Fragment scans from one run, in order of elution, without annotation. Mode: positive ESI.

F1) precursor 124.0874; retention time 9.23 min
116.9732:42 124.0889:1000

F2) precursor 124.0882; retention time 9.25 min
115.9661:154 124.0878:1000

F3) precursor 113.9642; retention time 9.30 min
90.0040:253 91.0287:141 99.0072:1000 101.0124:148
102.0121:433 103.0068:119 108.0133:982 110.0178:184
111.0166:960 113.9648:278

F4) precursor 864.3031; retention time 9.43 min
301.2545:1000 301.7569:396 302.2557:122 304.2614:475
310.2616:105 441.8904:466 442.3913:362 582.5270:986
583.0317:625 583.5314:328

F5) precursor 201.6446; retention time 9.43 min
76.9248:316 169.7894:257 170.1259:662 178.8109:294
178.8440:427 178.9606:272 179.1301:1000 188.1314:750
190.1348:625 199.1402:360

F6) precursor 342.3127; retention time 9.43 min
95.0852:100 167.1457:58 247.2597:64 265.2561:73
282.2820:559 283.2863:167 301.2542:1000 301.7552:243
302.2551:167 310.2566:67

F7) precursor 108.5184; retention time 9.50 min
87.0053:527 96.0085:1000 105.0285:355

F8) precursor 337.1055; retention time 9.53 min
147.9824:45 170.0124:50 188.0065:46 198.0472:50
216.0458:43 224.0597:46 249.1229:45 254.1108:63
282.1333:61 337.1036:1000

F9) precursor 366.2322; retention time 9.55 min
135.1067:94 195.0893:85 236.1148:94 299.1795:97
301.2623:103 334.7801:85 338.2354:1000 339.2443:167
356.2433:173 366.2368:809

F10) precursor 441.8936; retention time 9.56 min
158.9663:128 162.9042:51 301.2541:1000 301.7532:214
321.7696:64 441.8899:465

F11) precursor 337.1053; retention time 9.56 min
86.9530:70 143.0024:76 174.0095:143 176.0052:85
184.0279:70 286.1738:67 308.0458:82 312.2695:116
318.2245:113 337.1070:1000

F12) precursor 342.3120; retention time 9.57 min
149.1354:78 282.2814:569 283.2819:117 301.2544:1000
301.7531:382 302.2575:77 310.2527:87 310.7610:62
321.7642:57 322.7655:66

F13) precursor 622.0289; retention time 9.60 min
198.9781:81 252.9322:93 287.9529:129 291.9243:81
337.1044:507 338.1104:567 381.9215:93 401.1262:105
457.9830:117 622.0343:1000

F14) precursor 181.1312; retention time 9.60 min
111.9702:917 125.9622:667 130.9780:583 136.0517:750
137.9632:611 163.1064:556 169.1074:778 179.1322:611
181.1331:1000

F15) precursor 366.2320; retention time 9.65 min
89.0593:265 123.0826:265 229.8527:245 283.1293:265
298.9154:286 304.2510:592 321.0205:245 339.2385:296
347.3128:1000 366.2345:377

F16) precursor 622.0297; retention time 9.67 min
107.9667:51 196.0924:59 242.9278:51 338.0982:128
373.9648:65 425.1685:53 455.9871:79 475.9951:161
540.0049:104 622.0270:1000

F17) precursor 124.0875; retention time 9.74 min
115.9646:31 124.0880:1000

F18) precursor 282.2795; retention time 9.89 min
79.0550:125 83.0216:148 86.0969:148 97.1009:153
128.1077:181 149.1340:120 256.8898:125 261.9130:144
263.2359:162 282.2837:1000

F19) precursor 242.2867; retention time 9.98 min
90.9780:258 131.0474:371 135.9811:217 174.9019:268
175.0388:423 177.9810:217 186.0817:340 224.2403:217
231.9066:289 242.2858:1000

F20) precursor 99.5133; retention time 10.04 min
76.9643:249 88.0052:358 88.0228:212 96.0067:194
97.0117:1000 98.0064:236

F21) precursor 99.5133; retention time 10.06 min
87.0050:141 88.0053:492 88.0230:157 96.0135:173
97.0095:1000 97.0569:152 98.0017:105

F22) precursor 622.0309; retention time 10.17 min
226.9822:55 288.9336:55 295.1840:67 320.2503:67
365.2083:55 450.7532:93 526.9554:69 540.0167:77
556.5811:67 622.0308:1000

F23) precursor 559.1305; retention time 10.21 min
223.0660:113 224.0594:70 226.0494:95 287.0036:61
300.0598:110 301.0611:82 357.0663:88 373.1002:147
374.0962:76 559.1307:1000

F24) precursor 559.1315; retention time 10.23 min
223.0696:85 227.0374:105 287.0084:74 300.0599:87
301.0582:81 357.0620:125 363.7565:87 371.0979:63
373.1000:162 559.1325:1000

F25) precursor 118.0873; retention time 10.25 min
76.9334:149 118.0859:1000

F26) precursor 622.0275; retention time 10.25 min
147.1130:49 165.0444:55 284.2956:69 287.9437:76
290.9287:69 331.9549:72 337.1035:411 338.1048:75
477.9959:63 622.0300:1000

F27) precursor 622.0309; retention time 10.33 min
208.9663:72 245.1179:62 267.9423:89 289.9507:106
349.9756:62 351.9526:64 433.1861:85 539.9904:70
541.0195:72 622.0261:1000

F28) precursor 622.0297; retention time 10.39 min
142.0302:72 146.0522:63 213.2309:59 290.9374:68
293.2932:61 310.3079:754 311.3132:72 477.9816:81
557.6252:65 622.0273:1000

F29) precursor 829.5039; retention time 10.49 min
413.2198:85 465.2020:85 519.2922:161 520.3060:104
591.3142:76 612.4740:89 743.4330:827 744.4398:299
745.4444:126 829.5076:1000

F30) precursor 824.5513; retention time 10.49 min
145.0950:289 333.2375:355 335.2625:758 349.2358:355
529.3860:393 530.3952:384 609.4509:318 611.4727:635
743.4420:1000 744.4781:289

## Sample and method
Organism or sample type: Citrus sinensis
Instrument: maXis 4G
Preparation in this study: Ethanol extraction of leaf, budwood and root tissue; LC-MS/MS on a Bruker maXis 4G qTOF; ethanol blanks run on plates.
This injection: strain: Ruby Red scion; extract: ethanol; setting: orchard grove; disease rating: 4; genotype: rootstock 897 (Cleo x Flying Dragon Trifoliate); health: Sick; material: Leaf
Data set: UCR citrus survivor study orchard samples 2016 2017
